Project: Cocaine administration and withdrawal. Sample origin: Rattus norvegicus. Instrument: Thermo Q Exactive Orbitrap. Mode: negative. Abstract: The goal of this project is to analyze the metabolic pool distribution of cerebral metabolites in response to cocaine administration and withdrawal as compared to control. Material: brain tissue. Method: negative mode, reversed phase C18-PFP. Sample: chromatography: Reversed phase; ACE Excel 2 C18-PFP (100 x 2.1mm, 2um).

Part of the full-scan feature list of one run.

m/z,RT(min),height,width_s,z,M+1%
304.1,0.56,3.2e4,2,1,18
205.0,0.56,3.0e4,2,1,12
233.0,0.56,1.7e4,2,-,-
298.0,0.56,1.0e4,2,-,-
191.0,0.56,8.1e3,2,-,-
237.1,0.56,7.6e3,2,-,-
579.0,0.57,1.4e4,3,1,23
275.1,0.57,1.2e4,3,-,-
390.9,0.57,6.7e3,2,-,-
153.1,0.58,1.2e4,3,-,-
209.0,0.58,8.6e3,2,-,-
115.0,0.59,5.8e4,3,-,-
319.1,0.59,3.9e4,2,-,-
562.5,0.59,2.6e4,2,-,-
417.1,0.59,1.7e4,2,-,-
602.8,0.59,9.9e3,2,-,-
177.0,0.60,5.7e4,2,-,-
528.7,0.60,5.6e4,2,-,-
87.0,0.60,4.7e4,3,-,-
472.0,0.60,4.2e4,2,1,21
387.0,0.60,4.2e4,3,1,32
390.1,0.60,2.9e4,2,-,-
440.2,0.60,2.9e4,4,-,-
197.0,0.60,2.8e4,2,-,-
460.9,0.60,2.6e4,2,-,-
85.1,0.60,1.9e4,3,-,-
327.0,0.60,1.8e4,2,-,-
538.7,0.60,1.7e4,3,-,-
560.0,0.60,1.4e4,2,-,-
569.3,0.60,1.2e4,2,-,-
372.1,0.60,8.5e3,3,-,-
660.3,0.60,8.3e3,2,-,-
433.8,0.60,3.2e4,3,-,-
161.1,0.60,3.0e4,3,-,-
530.9,0.60,2.0e4,2,-,-
199.1,0.60,1.9e4,2,-,-
424.8,0.60,1.1e4,2,-,-
155.1,0.60,8.7e3,3,-,-
734.8,0.60,8.1e3,3,-,-
791.6,0.60,6.6e3,2,-,-
504.9,0.61,4.9e4,2,1,23
175.1,0.61,4.3e4,2,-,-
672.7,0.61,4.2e4,2,-,-
616.7,0.61,4.0e4,2,1,53
574.8,0.61,3.3e4,2,-,-
355.9,0.61,2.9e4,1,-,-
378.0,0.61,2.8e4,2,-,-
573.7,0.61,2.7e4,2,-,-
290.1,0.61,2.4e4,2,-,-
312.0,0.61,2.2e4,1,-,-
318.1,0.61,2.1e4,2,-,-
766.8,0.61,1.4e4,2,-,-
789.9,0.61,9.2e3,1,-,-
912.7,0.61,7.6e3,2,-,-
810.9,0.61,7.4e3,2,-,-
421.0,0.62,4.9e4,2,1,19
604.8,0.62,4.3e4,2,-,-
280.1,0.62,3.9e4,2,-,-
160.1,0.62,3.6e4,2,-,-
567.8,0.62,2.5e4,5,-,-
241.1,0.62,2.5e4,2,-,-
721.8,0.62,2.4e4,2,-,-
463.0,0.62,1.7e4,2,-,-
848.8,0.62,1.6e4,2,-,-
412.9,0.62,1.4e4,2,-,-
712.1,0.62,1.4e4,4,-,-
317.2,0.62,1.1e4,4,-,-
553.8,0.62,1.1e4,2,-,-
960.6,0.62,9.6e3,2,-,-
758.8,0.62,9.4e3,2,-,-
950.7,0.62,9.1e3,2,-,-
989.9,0.62,7.8e3,2,-,-
222.0,0.62,6.5e3,2,-,-
323.1,0.62,4.9e4,2,-,-
658.9,0.62,4.5e4,2,-,-
463.9,0.62,4.2e4,2,-,-
257.2,0.62,4.1e4,2,-,-
652.9,0.62,3.6e4,2,-,-
399.0,0.62,3.6e4,7,-,-
456.0,0.62,2.8e4,6,-,-
799.8,0.62,2.6e4,4,-,-
193.0,0.62,2.5e4,2,-,-
656.9,0.62,2.5e4,5,-,-
896.9,0.62,9.5e3,2,-,-
308.2,0.63,4.7e4,2,-,-
154.0,0.63,3.3e4,2,-,-
484.0,0.63,2.1e4,6,-,-
159.0,0.63,2.0e4,3,-,-
849.9,0.63,1.5e4,2,-,-
190.1,0.63,1.1e4,2,-,-
820.1,0.63,6.6e3,2,-,-
220.1,0.64,3.3e4,4,-,-
309.2,0.64,3.0e4,2,-,-
204.1,0.64,2.1e4,2,-,-
316.1,0.64,1.3e4,2,-,-
529.9,0.64,8.8e3,1,-,-
303.0,0.64,2.6e4,5,-,-
330.0,0.64,2.6e4,4,-,-
266.2,0.64,2.6e4,4,-,-
182.1,0.64,2.1e4,4,-,-
414.9,0.64,2.0e4,4,-,-
251.0,0.65,4.7e4,3,-,-
361.0,0.65,4.5e4,5,-,-
350.9,0.65,4.4e4,3,-,-
291.9,0.65,4.1e4,2,-,-
388.8,0.65,3.9e4,2,-,-
413.7,0.65,3.6e4,3,-,-
428.9,0.65,3.4e4,2,-,-
271.0,0.65,3.2e4,4,-,-
272.9,0.65,3.2e4,4,-,-
445.2,0.65,3.0e4,3,-,-
472.8,0.65,2.8e4,4,-,-
646.9,0.65,2.6e4,3,-,-
559.9,0.65,2.5e4,4,-,-
839.7,0.65,2.5e4,4,1,51
164.0,0.65,2.5e4,2,-,-
778.8,0.65,2.4e4,4,-,-
510.8,0.65,2.4e4,3,-,-
755.1,0.65,2.4e4,5,-,-
654.1,0.65,2.4e4,4,-,-
377.0,0.65,2.3e4,2,-,-
189.1,0.65,2.3e4,3,-,-
454.0,0.65,2.3e4,7,-,-
719.8,0.65,2.2e4,4,-,-
556.9,0.65,2.1e4,2,-,-
536.8,0.65,2.1e4,2,-,-
501.9,0.65,2.0e4,4,-,-
230.0,0.65,2.0e4,4,-,-
432.9,0.65,1.9e4,4,-,-
593.0,0.65,1.9e4,6,-,-
613.0,0.65,1.9e4,7,-,-
688.6,0.65,1.7e4,5,-,-
542.0,0.65,1.7e4,5,-,-
549.0,0.65,1.6e4,2,-,-
526.0,0.65,1.6e4,6,-,-
418.9,0.65,1.6e4,3,-,-
915.0,0.65,1.4e4,4,-,-
496.1,0.65,1.4e4,2,-,-
876.3,0.65,1.4e4,3,-,-
224.0,0.66,5.6e4,3,-,-
282.9,0.66,5.4e4,3,-,-
228.9,0.66,5.2e4,2,-,-
313.9,0.66,4.8e4,3,-,-
320.0,0.66,3.8e4,3,-,-
407.7,0.66,3.6e4,3,1,41
466.8,0.66,3.6e4,3,-,-
429.8,0.66,3.5e4,2,-,-
487.0,0.66,3.4e4,2,-,-
183.0,0.66,3.3e4,3,-,-
933.5,0.66,3.2e4,3,-,-
682.0,0.66,3.1e4,2,1,48
288.0,0.66,3.1e4,3,-,-
828.1,0.66,3.0e4,4,-,-
738.8,0.66,3.0e4,2,-,-
831.8,0.66,3.0e4,3,1,44
451.0,0.66,2.9e4,2,-,-
770.6,0.66,2.9e4,2,-,-
545.8,0.66,2.9e4,3,-,-
762.9,0.66,2.9e4,2,-,-
603.9,0.66,2.9e4,2,-,-
842.8,0.66,2.8e4,3,-,-
630.0,0.66,2.7e4,2,-,-
484.9,0.66,2.7e4,3,-,-
772.6,0.66,2.7e4,3,1,68
451.8,0.66,2.7e4,3,-,-
491.2,0.66,2.6e4,3,-,-
924.7,0.66,2.6e4,3,-,-
324.0,0.66,2.6e4,2,-,-
670.6,0.66,2.6e4,2,1,62
935.0,0.66,2.6e4,2,-,-
936.0,0.66,2.5e4,2,-,-
474.0,0.66,2.5e4,3,-,-
836.0,0.66,2.5e4,3,-,-
869.6,0.66,2.5e4,2,-,-
757.6,0.66,2.4e4,5,-,-
702.7,0.66,2.4e4,4,-,-
594.9,0.66,2.4e4,4,-,-
457.9,0.66,2.4e4,3,-,-
703.9,0.66,2.4e4,2,-,-
202.0,0.66,2.4e4,4,-,-
644.0,0.66,2.4e4,4,-,-
622.8,0.66,2.3e4,3,-,-
126.1,0.66,2.3e4,3,-,-
864.9,0.66,2.3e4,3,1,81
673.9,0.66,2.3e4,4,-,-
211.0,0.66,2.3e4,2,-,-
822.8,0.66,2.3e4,3,1,54
295.2,0.66,2.2e4,3,-,-
817.6,0.66,2.2e4,2,-,-
363.0,0.66,2.2e4,5,-,-
776.6,0.66,2.2e4,2,-,-
667.0,0.66,2.2e4,4,-,-
743.6,0.66,2.2e4,4,-,-
708.0,0.66,2.1e4,2,-,-
297.1,0.66,2.1e4,4,-,-
576.8,0.66,2.1e4,4,-,-
691.0,0.66,2.1e4,3,-,-
997.8,0.66,2.1e4,4,-,-
675.0,0.66,2.1e4,2,-,-
830.7,0.66,2.1e4,3,-,-
296.1,0.66,2.1e4,3,-,-
635.8,0.66,2.1e4,4,-,-
821.8,0.66,2.1e4,2,-,-
972.8,0.66,2.0e4,4,-,-
906.8,0.66,2.0e4,4,-,-
814.7,0.66,2.0e4,2,-,-
573.7,0.66,2.0e4,4,-,-
520.9,0.66,2.0e4,3,-,-
693.7,0.66,2.0e4,2,-,-
742.5,0.66,2.0e4,2,-,-
639.0,0.66,2.0e4,4,-,-
393.1,0.66,2.0e4,2,-,-
613.6,0.66,2.0e4,4,-,-
550.0,0.66,1.9e4,4,-,-
521.9,0.66,1.9e4,2,-,-
409.7,0.66,1.9e4,3,-,-
644.9,0.66,1.8e4,4,-,-
339.0,0.66,1.8e4,4,-,-
752.7,0.66,1.8e4,5,-,-
522.8,0.66,1.8e4,4,-,-
391.9,0.66,1.8e4,6,-,-
589.6,0.66,1.8e4,5,-,-
423.8,0.66,1.8e4,4,-,-
727.4,0.66,1.8e4,4,-,-
766.0,0.66,1.7e4,2,-,-
640.8,0.66,1.7e4,4,-,-
707.0,0.66,1.7e4,5,-,-
572.9,0.66,1.7e4,2,-,-
863.8,0.66,1.7e4,2,-,-
816.8,0.66,1.7e4,4,-,-
853.5,0.66,1.7e4,4,-,-
558.9,0.66,1.6e4,5,-,-
560.8,0.66,1.6e4,4,-,-
913.2,0.66,1.6e4,4,-,-
995.9,0.66,1.6e4,2,-,-
756.6,0.66,1.6e4,4,-,-
755.7,0.66,1.5e4,3,-,-
882.1,0.66,1.5e4,7,-,-
489.8,0.66,1.5e4,5,-,-
882.9,0.66,1.4e4,2,-,-
499.8,0.66,1.4e4,3,-,-
780.2,0.66,1.3e4,3,-,-
937.8,0.66,1.3e4,5,-,-
581.0,0.66,1.2e4,4,-,-
311.0,0.66,5.0e4,2,-,-
382.8,0.66,4.6e4,3,-,-
188.0,0.66,4.5e4,4,-,-
627.9,0.66,3.7e4,2,1,48
490.4,0.66,3.1e4,5,-,-
837.7,0.66,3.1e4,1,1,55
928.7,0.66,3.1e4,2,-,-
854.6,0.66,3.1e4,2,-,-
488.1,0.66,3.1e4,2,-,-
420.7,0.66,3.0e4,3,-,-
601.0,0.66,3.0e4,3,-,-
483.7,0.66,2.9e4,3,-,-
805.7,0.66,2.9e4,4,1,76
400.0,0.66,2.7e4,4,-,-
425.9,0.66,2.7e4,3,-,-
519.7,0.66,2.6e4,3,-,-
966.8,0.66,2.6e4,4,-,-
798.0,0.66,2.6e4,2,-,-
891.3,0.66,2.5e4,3,-,-
566.9,0.66,2.5e4,4,-,-
550.8,0.66,2.5e4,4,-,-
750.8,0.66,2.4e4,4,1,72
698.4,0.66,2.3e4,5,-,-
736.6,0.66,2.3e4,2,1,59
479.9,0.66,2.3e4,4,-,-
598.1,0.66,2.3e4,3,-,-
676.0,0.66,2.3e4,2,-,-
467.7,0.66,2.3e4,3,-,-
681.0,0.66,2.2e4,3,-,-
685.9,0.66,2.2e4,4,-,-
533.9,0.66,2.2e4,5,-,-
788.0,0.66,2.2e4,4,-,-
461.9,0.66,2.2e4,3,-,-
529.0,0.66,2.2e4,2,-,-
679.9,0.66,2.2e4,2,-,-
551.7,0.66,2.2e4,3,-,-
667.5,0.66,2.2e4,5,-,-
829.7,0.66,2.1e4,3,-,-
504.8,0.66,2.1e4,4,-,-
556.0,0.66,2.1e4,4,-,-
945.8,0.66,2.1e4,4,-,-
903.7,0.66,2.1e4,3,-,-
745.2,0.66,2.1e4,3,-,-
749.8,0.66,2.0e4,2,-,-
386.0,0.66,2.0e4,4,-,-
781.1,0.66,2.0e4,2,-,-
423.0,0.66,1.9e4,3,-,-
630.8,0.66,1.9e4,2,-,-
897.9,0.66,1.9e4,4,-,-
620.9,0.66,1.9e4,3,-,-
205.0,0.66,1.9e4,6,-,-
712.9,0.66,1.8e4,3,-,-
809.8,0.66,1.8e4,3,-,-
834.0,0.66,1.8e4,4,-,-
764.7,0.66,1.8e4,3,-,-
943.7,0.66,1.8e4,4,-,-
861.1,0.66,1.8e4,2,-,-
642.9,0.66,1.8e4,4,-,-
501.0,0.66,1.7e4,4,-,-
523.9,0.66,1.7e4,3,-,-
734.8,0.66,1.7e4,3,-,-
969.0,0.66,1.7e4,3,-,-
199.0,0.66,1.7e4,4,-,-
922.6,0.66,1.7e4,2,-,-
212.1,0.66,1.7e4,2,-,-
537.8,0.66,1.7e4,4,-,-
538.9,0.66,1.6e4,4,-,-
598.9,0.66,1.6e4,3,-,-
648.9,0.66,1.6e4,5,-,-
625.9,0.66,1.6e4,5,-,-
611.0,0.66,1.5e4,4,-,-
715.1,0.66,1.5e4,3,-,-
662.1,0.66,1.5e4,4,-,-
626.9,0.66,1.5e4,3,-,-
748.7,0.66,1.5e4,4,-,-
588.8,0.66,1.5e4,2,-,-
516.9,0.66,1.4e4,5,-,-
493.9,0.66,1.4e4,4,-,-
517.9,0.66,1.4e4,4,-,-
884.9,0.66,1.3e4,3,-,-
315.8,0.66,1.3e4,4,-,-
568.9,0.66,1.2e4,5,-,-
269.1,0.67,5.1e4,2,-,-
275.2,0.67,4.2e4,2,-,-
252.1,0.67,4.2e4,3,-,-
201.0,0.67,3.5e4,5,-,-
282.1,0.67,3.3e4,4,-,-
855.9,0.67,3.1e4,2,1,66
801.8,0.67,2.7e4,4,-,-
310.1,0.67,2.7e4,4,-,-
974.6,0.67,2.7e4,2,-,-
785.2,0.67,2.7e4,2,-,-
527.1,0.67,2.6e4,3,-,-
564.7,0.67,2.6e4,2,-,-
959.3,0.67,2.6e4,4,-,-
449.0,0.67,2.4e4,4,-,-
927.5,0.67,2.4e4,2,-,-
877.8,0.67,2.3e4,2,-,-
731.1,0.67,2.3e4,4,-,-
302.0,0.67,2.3e4,7,-,-
276.2,0.67,2.3e4,3,-,-
200.2,0.67,2.2e4,2,-,-
650.1,0.67,2.2e4,3,-,-
639.9,0.67,2.1e4,4,-,-
449.9,0.67,2.1e4,4,-,-
845.8,0.67,2.1e4,5,-,-
850.7,0.67,2.0e4,5,-,-
511.8,0.67,2.0e4,4,-,-
868.6,0.67,2.0e4,4,-,-
700.9,0.67,1.9e4,3,-,-
777.7,0.67,1.9e4,2,-,-
406.7,0.67,1.8e4,2,-,-
879.9,0.67,1.8e4,3,-,-
857.9,0.67,1.8e4,6,-,-
889.8,0.67,1.8e4,3,-,-
949.8,0.67,1.8e4,3,-,-
417.9,0.67,1.8e4,3,-,-
815.8,0.67,1.7e4,5,-,-
242.1,0.67,1.7e4,4,-,-
664.0,0.67,1.6e4,5,-,-
520.0,0.67,1.6e4,3,-,-
507.2,0.67,1.5e4,5,-,-
694.9,0.67,1.5e4,4,-,-
782.9,0.67,1.5e4,4,-,-
477.9,0.67,1.4e4,5,-,-
525.0,0.67,1.3e4,6,-,-
90.1,0.68,3.8e4,4,-,-
431.9,0.68,3.1e4,4,-,-
443.1,0.68,3.1e4,3,-,-
285.1,0.68,2.9e4,3,-,-
919.8,0.68,2.6e4,3,1,75
435.0,0.68,2.6e4,4,-,-
507.9,0.68,2.5e4,4,-,-
913.8,0.68,2.1e4,4,-,-
577.9,0.68,2.0e4,4,-,-
438.9,0.68,2.0e4,4,-,-
415.9,0.68,1.9e4,3,-,-
705.9,0.68,1.9e4,4,-,-
684.7,0.68,1.9e4,3,-,-
971.6,0.68,1.9e4,5,-,-
456.9,0.68,1.9e4,4,-,-
912.1,0.68,1.8e4,3,-,-
253.1,0.68,1.7e4,5,-,-
633.8,0.68,1.7e4,4,-,-
440.6,0.68,1.6e4,4,-,-
573.2,0.68,1.5e4,2,-,-
540.0,0.68,1.4e4,4,-,-
718.7,0.68,1.3e4,4,-,-
518.9,0.68,1.2e4,2,-,-
380.9,0.68,5.1e4,2,-,-
262.9,0.68,5.0e4,3,-,-
442.0,0.68,3.9e4,4,-,-
123.1,0.68,3.8e4,2,-,-
270.0,0.68,3.7e4,2,-,-
105.1,0.68,3.7e4,3,-,-
371.1,0.68,3.4e4,4,-,-
